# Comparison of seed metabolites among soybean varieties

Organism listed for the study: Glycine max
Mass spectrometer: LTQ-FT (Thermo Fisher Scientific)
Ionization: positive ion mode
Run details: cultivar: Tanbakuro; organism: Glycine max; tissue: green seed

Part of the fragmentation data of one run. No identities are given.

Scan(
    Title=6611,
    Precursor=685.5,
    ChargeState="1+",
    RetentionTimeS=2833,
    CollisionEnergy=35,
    moz=[313.4, 317.4, 571.5, 573.4, 574.3, 586.4, 666.6, 667.5],
    rel_int=[28, 75, 56, 999, 18, 17, 14, 14]
)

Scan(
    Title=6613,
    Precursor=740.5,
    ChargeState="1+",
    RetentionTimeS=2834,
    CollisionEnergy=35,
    moz=[337.4, 595.6, 597.5, 599.5, 600.5, 627.5, 629.5],
    rel_int=[17, 12, 27, 999, 301, 14, 15]
)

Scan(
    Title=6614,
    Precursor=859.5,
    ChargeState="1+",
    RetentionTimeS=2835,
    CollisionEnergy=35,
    moz=[257.0, 319.4, 335.2, 337.3, 463.3, 561.5, 599.5, 600.6, 841.7],
    rel_int=[10, 14, 17, 21, 11, 10, 999, 91, 10]
)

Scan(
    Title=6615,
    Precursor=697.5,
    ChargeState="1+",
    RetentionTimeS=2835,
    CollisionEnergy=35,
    moz=[263.3, 317.5, 337.4, 417.2, 571.6, 597.6, 598.7, 599.6, 600.5, 661.5, 677.8, 679.5, 680.4],
    rel_int=[10, 11, 10, 12, 16, 340, 213, 999, 240, 12, 16, 38, 18]
)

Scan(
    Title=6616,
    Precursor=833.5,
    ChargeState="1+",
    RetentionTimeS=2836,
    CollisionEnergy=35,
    moz=[313.5, 317.4, 551.2, 554.4, 555.3, 573.5, 577.3, 614.9, 623.8, 626.5, 679.8, 742.4, 745.6, 768.6, 797.4, 800.6, 810.5, 815.0],
    rel_int=[63, 145, 21, 29, 29, 999, 34, 22, 18, 21, 19, 34, 17, 17, 28, 19, 47, 23]
)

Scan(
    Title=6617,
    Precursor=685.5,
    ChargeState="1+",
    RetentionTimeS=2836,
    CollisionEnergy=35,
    moz=[313.3, 317.3, 554.8, 571.5, 573.4, 574.6, 667.4],
    rel_int=[21, 131, 11, 64, 999, 29, 13]
)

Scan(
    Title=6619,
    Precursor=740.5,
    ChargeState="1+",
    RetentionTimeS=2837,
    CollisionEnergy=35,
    moz=[306.4, 595.5, 597.5, 599.5, 600.6, 627.5],
    rel_int=[21, 16, 27, 999, 286, 12]
)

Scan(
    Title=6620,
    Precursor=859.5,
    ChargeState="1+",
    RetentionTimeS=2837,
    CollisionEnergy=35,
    moz=[317.1, 337.7, 485.6, 599.5, 600.7, 840.4, 841.7],
    rel_int=[27, 13, 10, 999, 45, 18, 11]
)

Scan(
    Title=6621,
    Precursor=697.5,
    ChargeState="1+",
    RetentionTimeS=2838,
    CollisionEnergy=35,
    moz=[317.4, 337.4, 525.1, 563.6, 571.6, 597.6, 598.7, 599.6, 600.6, 661.4, 677.5, 679.6, 680.5],
    rel_int=[18, 13, 12, 12, 16, 331, 265, 999, 225, 18, 16, 30, 25]
)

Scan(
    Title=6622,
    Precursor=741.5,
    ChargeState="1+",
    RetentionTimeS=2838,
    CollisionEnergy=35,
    moz=[306.3, 319.4, 597.6, 599.5, 600.5, 601.6, 627.5, 629.4],
    rel_int=[15, 11, 11, 999, 374, 51, 13, 24]
)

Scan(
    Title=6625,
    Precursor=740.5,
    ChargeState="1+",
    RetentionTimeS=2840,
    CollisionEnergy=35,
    moz=[306.4, 597.5, 599.4, 600.6, 629.6],
    rel_int=[24, 27, 999, 294, 14]
)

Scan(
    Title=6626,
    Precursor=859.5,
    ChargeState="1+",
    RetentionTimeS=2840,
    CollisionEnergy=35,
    moz=[317.4, 337.5, 466.3, 563.4, 580.3, 581.3, 599.6, 600.6, 632.6, 650.9, 739.1, 841.9],
    rel_int=[19, 23, 12, 16, 12, 12, 999, 51, 10, 15, 11, 21]
)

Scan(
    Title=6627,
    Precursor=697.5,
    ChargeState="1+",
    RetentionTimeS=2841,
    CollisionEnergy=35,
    moz=[243.3, 317.5, 337.5, 563.5, 571.5, 585.5, 597.5, 598.6, 599.6, 600.7, 677.5, 679.6, 680.5],
    rel_int=[10, 13, 18, 13, 14, 13, 317, 174, 999, 223, 14, 33, 17]
)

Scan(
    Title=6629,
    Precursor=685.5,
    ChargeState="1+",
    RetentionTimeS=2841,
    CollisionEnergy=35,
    moz=[243.2, 261.4, 313.4, 317.4, 366.2, 407.5, 447.4, 571.6, 572.9, 573.6, 574.5, 586.7, 667.5],
    rel_int=[18, 11, 11, 159, 11, 12, 12, 107, 312, 999, 42, 12, 12]
)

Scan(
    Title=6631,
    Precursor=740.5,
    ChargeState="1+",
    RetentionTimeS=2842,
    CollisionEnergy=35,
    moz=[306.2, 597.3, 599.4, 600.5, 627.7],
    rel_int=[14, 21, 999, 317, 18]
)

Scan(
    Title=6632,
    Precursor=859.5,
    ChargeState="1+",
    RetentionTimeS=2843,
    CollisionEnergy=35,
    moz=[317.4, 337.3, 383.4, 579.3, 599.5, 600.5, 840.8, 841.5],
    rel_int=[14, 32, 15, 14, 999, 72, 23, 11]
)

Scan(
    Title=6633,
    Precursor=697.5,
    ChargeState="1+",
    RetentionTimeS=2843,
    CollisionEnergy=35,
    moz=[263.2, 317.4, 501.5, 563.7, 579.6, 581.6, 597.6, 599.0, 599.6, 600.5, 677.6, 678.6, 679.5, 680.4],
    rel_int=[12, 25, 15, 19, 13, 20, 365, 450, 999, 299, 24, 16, 43, 31]
)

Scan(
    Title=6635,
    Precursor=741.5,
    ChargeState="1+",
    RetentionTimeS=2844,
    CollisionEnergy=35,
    moz=[306.5, 597.5, 599.5, 600.5, 601.5, 628.5, 629.6],
    rel_int=[18, 10, 999, 380, 70, 12, 23]
)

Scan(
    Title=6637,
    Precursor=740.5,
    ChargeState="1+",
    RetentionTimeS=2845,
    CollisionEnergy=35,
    moz=[306.3, 337.4, 595.6, 597.6, 598.9, 599.5, 600.6, 629.5],
    rel_int=[23, 11, 10, 23, 47, 999, 291, 13]
)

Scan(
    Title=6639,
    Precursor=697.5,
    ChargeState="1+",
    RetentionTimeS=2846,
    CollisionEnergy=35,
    moz=[263.3, 317.5, 337.3, 523.5, 571.5, 581.5, 597.5, 598.8, 599.5, 600.5, 677.4, 678.8, 679.5, 680.6],
    rel_int=[13, 17, 14, 10, 10, 14, 316, 272, 999, 281, 18, 11, 35, 17]
)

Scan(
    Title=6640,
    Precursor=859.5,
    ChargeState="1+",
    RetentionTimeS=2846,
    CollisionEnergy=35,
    moz=[317.5, 337.2, 367.6, 599.5, 600.5, 841.6],
    rel_int=[17, 10, 13, 999, 67, 14]
)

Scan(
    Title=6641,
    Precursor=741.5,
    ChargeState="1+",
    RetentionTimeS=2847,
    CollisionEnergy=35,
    moz=[306.3, 599.5, 600.5, 601.6, 627.4, 629.5],
    rel_int=[14, 999, 376, 57, 15, 17]
)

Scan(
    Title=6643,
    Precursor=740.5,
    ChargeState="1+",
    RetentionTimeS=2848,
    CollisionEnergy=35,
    moz=[306.4, 337.4, 597.5, 599.5, 600.5, 627.2, 628.5, 629.6],
    rel_int=[16, 17, 21, 999, 289, 14, 15, 12]
)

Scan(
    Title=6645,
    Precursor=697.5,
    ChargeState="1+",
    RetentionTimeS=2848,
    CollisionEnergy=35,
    moz=[317.4, 337.3, 525.5, 544.8, 571.4, 581.5, 597.6, 598.8, 599.6, 600.6, 679.0, 679.6, 680.6],
    rel_int=[22, 18, 12, 12, 12, 11, 221, 238, 999, 240, 11, 41, 16]
)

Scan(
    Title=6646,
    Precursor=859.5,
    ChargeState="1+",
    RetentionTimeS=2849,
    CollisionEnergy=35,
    moz=[317.4, 443.5, 525.4, 582.5, 599.5, 600.6, 841.4],
    rel_int=[26, 11, 10, 12, 999, 73, 13]
)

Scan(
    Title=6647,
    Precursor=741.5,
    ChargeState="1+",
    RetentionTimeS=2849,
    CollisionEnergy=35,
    moz=[306.3, 319.4, 597.5, 598.9, 599.5, 600.5, 601.6, 629.5],
    rel_int=[22, 13, 14, 66, 999, 447, 59, 22]
)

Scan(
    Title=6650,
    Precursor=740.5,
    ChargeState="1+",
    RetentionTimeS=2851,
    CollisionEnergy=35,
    moz=[306.5, 597.4, 599.5, 600.6, 627.5],
    rel_int=[14, 21, 999, 284, 12]
)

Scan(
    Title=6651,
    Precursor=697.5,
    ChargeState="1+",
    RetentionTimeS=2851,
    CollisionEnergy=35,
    moz=[543.6, 581.6, 597.5, 599.4, 600.6, 679.4, 680.4],
    rel_int=[11, 13, 168, 999, 227, 32, 15]
)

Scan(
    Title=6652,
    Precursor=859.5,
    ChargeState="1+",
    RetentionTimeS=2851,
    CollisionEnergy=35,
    moz=[317.0, 543.6, 545.3, 599.5, 600.7, 761.2, 800.9, 832.8, 841.6],
    rel_int=[16, 14, 12, 999, 102, 11, 13, 17, 19]
)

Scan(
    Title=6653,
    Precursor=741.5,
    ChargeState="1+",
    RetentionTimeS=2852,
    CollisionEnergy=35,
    moz=[306.3, 599.5, 600.5, 601.6],
    rel_int=[20, 999, 380, 52]
)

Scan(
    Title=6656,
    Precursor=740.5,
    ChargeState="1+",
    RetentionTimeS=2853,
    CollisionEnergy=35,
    moz=[306.4, 597.6, 599.5, 600.6],
    rel_int=[10, 21, 999, 297]
)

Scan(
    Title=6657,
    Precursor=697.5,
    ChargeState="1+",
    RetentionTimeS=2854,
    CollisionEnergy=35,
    moz=[263.4, 317.4, 337.5, 563.6, 571.5, 581.6, 597.6, 599.4, 600.6, 679.5, 680.4],
    rel_int=[11, 14, 11, 13, 17, 17, 174, 999, 200, 33, 16]
)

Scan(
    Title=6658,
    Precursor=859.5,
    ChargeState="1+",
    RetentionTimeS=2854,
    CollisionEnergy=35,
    moz=[372.4, 381.6, 429.6, 547.6, 573.4, 581.2, 599.5, 600.6, 607.4, 841.3],
    rel_int=[16, 13, 14, 11, 11, 13, 999, 102, 12, 33]
)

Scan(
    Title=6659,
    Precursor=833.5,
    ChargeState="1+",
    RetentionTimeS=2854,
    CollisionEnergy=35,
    moz=[313.6, 317.3, 335.4, 517.8, 553.5, 554.1, 555.4, 573.5, 574.4, 592.4, 608.6, 672.6, 699.5, 758.9, 781.4, 794.5, 802.6, 815.5],
    rel_int=[25, 62, 15, 16, 36, 26, 25, 999, 24, 20, 20, 15, 19, 24, 16, 25, 31, 19]
)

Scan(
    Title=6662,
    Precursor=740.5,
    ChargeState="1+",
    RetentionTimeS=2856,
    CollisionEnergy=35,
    moz=[306.5, 337.4, 597.6, 599.5, 600.5],
    rel_int=[18, 11, 13, 999, 252]
)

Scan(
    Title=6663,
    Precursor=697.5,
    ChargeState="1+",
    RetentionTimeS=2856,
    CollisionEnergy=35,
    moz=[263.4, 317.4, 337.4, 525.5, 563.5, 571.5, 597.5, 598.7, 599.6, 600.6, 677.6, 678.7, 679.6, 680.6],
    rel_int=[10, 17, 21, 12, 10, 13, 241, 162, 999, 275, 12, 11, 38, 14]
)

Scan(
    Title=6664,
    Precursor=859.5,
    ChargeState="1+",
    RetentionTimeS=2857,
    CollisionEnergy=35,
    moz=[281.2, 317.3, 337.4, 339.3, 375.7, 376.4, 397.8, 508.3, 539.0, 543.5, 599.0, 599.6, 600.6, 687.7, 841.6],
    rel_int=[10, 45, 22, 21, 15, 14, 13, 10, 11, 24, 132, 999, 88, 13, 19]
)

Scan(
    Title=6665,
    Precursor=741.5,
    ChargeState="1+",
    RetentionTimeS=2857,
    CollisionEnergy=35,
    moz=[306.4, 337.4, 599.5, 600.5, 601.5, 629.5],
    rel_int=[25, 10, 999, 392, 58, 18]
)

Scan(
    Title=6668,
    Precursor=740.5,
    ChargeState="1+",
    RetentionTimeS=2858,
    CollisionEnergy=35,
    moz=[306.3, 597.1, 597.9, 599.5, 600.5, 627.6],
    rel_int=[20, 13, 14, 999, 294, 11]
)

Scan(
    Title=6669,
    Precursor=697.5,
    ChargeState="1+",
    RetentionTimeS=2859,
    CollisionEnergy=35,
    moz=[507.7, 543.6, 581.5, 597.6, 598.8, 599.6, 600.6, 661.5, 677.5, 679.6, 680.6],
    rel_int=[11, 14, 21, 197, 208, 999, 272, 10, 14, 49, 12]
)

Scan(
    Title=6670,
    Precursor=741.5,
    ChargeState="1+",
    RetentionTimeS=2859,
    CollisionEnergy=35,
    moz=[306.4, 337.4, 599.5, 600.5, 601.6, 629.5],
    rel_int=[18, 13, 999, 410, 53, 18]
)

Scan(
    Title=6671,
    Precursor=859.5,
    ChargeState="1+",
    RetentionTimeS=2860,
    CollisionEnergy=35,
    moz=[317.4, 337.4, 525.7, 528.2, 543.7, 579.4, 581.3, 597.7, 599.5, 600.6, 776.8, 841.4],
    rel_int=[26, 12, 15, 15, 15, 29, 12, 19, 999, 48, 16, 12]
)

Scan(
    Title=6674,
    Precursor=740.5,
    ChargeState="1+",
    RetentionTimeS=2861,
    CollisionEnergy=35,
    moz=[306.4, 597.1, 597.8, 599.5, 600.6],
    rel_int=[17, 12, 16, 999, 300]
)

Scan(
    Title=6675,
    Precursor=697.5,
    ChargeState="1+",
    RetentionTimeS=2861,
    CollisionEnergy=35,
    moz=[263.4, 337.5, 417.2, 525.5, 581.6, 597.6, 598.8, 599.5, 600.6, 661.5, 677.6, 679.3, 680.4],
    rel_int=[18, 18, 14, 16, 20, 181, 212, 999, 241, 11, 12, 31, 13]
)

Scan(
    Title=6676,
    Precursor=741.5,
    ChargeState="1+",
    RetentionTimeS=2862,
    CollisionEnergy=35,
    moz=[306.4, 337.4, 599.5, 600.5, 601.6, 629.4],
    rel_int=[26, 13, 999, 353, 61, 27]
)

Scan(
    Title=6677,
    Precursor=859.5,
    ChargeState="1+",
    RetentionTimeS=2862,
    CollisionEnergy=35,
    moz=[299.2, 317.2, 333.4, 524.6, 599.5, 600.6, 699.2, 841.4],
    rel_int=[20, 21, 10, 20, 999, 64, 20, 13]
)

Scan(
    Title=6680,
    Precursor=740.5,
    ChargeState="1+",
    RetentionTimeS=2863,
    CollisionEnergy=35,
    moz=[306.4, 597.5, 599.5, 600.6, 627.6],
    rel_int=[20, 16, 999, 286, 10]
)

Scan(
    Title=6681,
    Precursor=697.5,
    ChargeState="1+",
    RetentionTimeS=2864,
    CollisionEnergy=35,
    moz=[317.3, 337.4, 543.5, 581.7, 597.5, 598.7, 599.6, 600.7, 677.6, 679.4, 680.5],
    rel_int=[10, 12, 15, 12, 163, 234, 999, 238, 16, 31, 21]
)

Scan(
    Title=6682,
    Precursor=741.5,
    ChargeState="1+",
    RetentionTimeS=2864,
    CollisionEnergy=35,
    moz=[306.5, 599.5, 600.5, 601.5, 629.5],
    rel_int=[19, 999, 374, 45, 14]
)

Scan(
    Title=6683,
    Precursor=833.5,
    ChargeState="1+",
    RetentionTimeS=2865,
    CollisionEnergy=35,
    moz=[261.4, 313.3, 317.5, 499.7, 522.3, 543.1, 555.1, 573.5, 574.5, 607.4, 693.2, 743.5, 795.3, 810.1, 814.3, 815.0],
    rel_int=[10, 21, 106, 12, 12, 11, 17, 999, 45, 18, 12, 19, 12, 18, 16, 18]
)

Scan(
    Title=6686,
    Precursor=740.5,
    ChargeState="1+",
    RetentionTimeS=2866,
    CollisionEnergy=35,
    moz=[306.4, 337.4, 595.6, 597.5, 599.5, 600.5],
    rel_int=[25, 16, 11, 17, 999, 329]
)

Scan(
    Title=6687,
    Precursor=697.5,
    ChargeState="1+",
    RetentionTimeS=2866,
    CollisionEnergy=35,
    moz=[337.1, 417.3, 507.7, 525.6, 563.6, 581.7, 597.6, 598.9, 599.6, 600.6, 677.5, 679.3, 680.5],
    rel_int=[26, 10, 10, 13, 10, 14, 203, 236, 999, 255, 16, 33, 16]
)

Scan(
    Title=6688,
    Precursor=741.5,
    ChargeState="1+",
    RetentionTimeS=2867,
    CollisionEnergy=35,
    moz=[306.5, 599.6, 600.5, 601.5, 627.4, 629.5],
    rel_int=[17, 999, 381, 40, 11, 16]
)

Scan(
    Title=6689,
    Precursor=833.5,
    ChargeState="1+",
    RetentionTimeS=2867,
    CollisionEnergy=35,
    moz=[299.6, 313.2, 317.4, 553.9, 573.0, 573.6, 574.6, 609.2, 613.5, 641.1, 759.6, 800.6, 801.7, 807.4, 809.6, 815.2, 816.0],
    rel_int=[15, 30, 38, 36, 109, 999, 10, 12, 10, 18, 19, 11, 14, 11, 11, 13, 12]
)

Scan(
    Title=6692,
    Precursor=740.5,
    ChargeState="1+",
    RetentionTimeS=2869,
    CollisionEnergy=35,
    moz=[306.5, 597.7, 599.5, 600.6, 627.4],
    rel_int=[18, 22, 999, 301, 11]
)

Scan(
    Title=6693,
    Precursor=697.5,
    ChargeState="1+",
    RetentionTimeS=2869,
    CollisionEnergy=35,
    moz=[337.6, 525.6, 571.5, 581.6, 597.5, 598.7, 599.6, 600.6, 661.5, 677.7, 679.2, 680.6],
    rel_int=[24, 12, 15, 22, 194, 183, 999, 289, 11, 16, 25, 19]
)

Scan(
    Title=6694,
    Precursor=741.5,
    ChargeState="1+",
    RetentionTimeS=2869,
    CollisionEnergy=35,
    moz=[306.4, 599.5, 600.5, 601.5, 629.6],
    rel_int=[17, 999, 373, 61, 13]
)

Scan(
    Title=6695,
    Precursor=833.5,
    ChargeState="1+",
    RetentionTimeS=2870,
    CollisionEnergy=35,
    moz=[281.4, 313.3, 317.3, 521.4, 550.5, 555.3, 573.6, 577.5, 606.5, 730.3, 787.5, 793.9, 794.5, 795.7, 809.3, 810.0, 815.6, 818.0],
    rel_int=[11, 17, 60, 18, 12, 14, 999, 12, 12, 18, 11, 31, 23, 12, 21, 12, 28, 25]
)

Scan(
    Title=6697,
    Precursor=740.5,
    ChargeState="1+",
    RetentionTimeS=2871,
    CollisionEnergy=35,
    moz=[306.4, 597.6, 599.5, 600.5, 627.4],
    rel_int=[17, 13, 999, 264, 11]
)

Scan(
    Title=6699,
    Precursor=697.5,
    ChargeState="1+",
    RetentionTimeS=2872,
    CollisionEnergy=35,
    moz=[263.3, 317.4, 526.6, 571.5, 581.6, 585.5, 597.5, 599.0, 599.6, 600.7, 679.5, 680.6],
    rel_int=[14, 11, 12, 10, 23, 13, 239, 399, 999, 313, 40, 32]
)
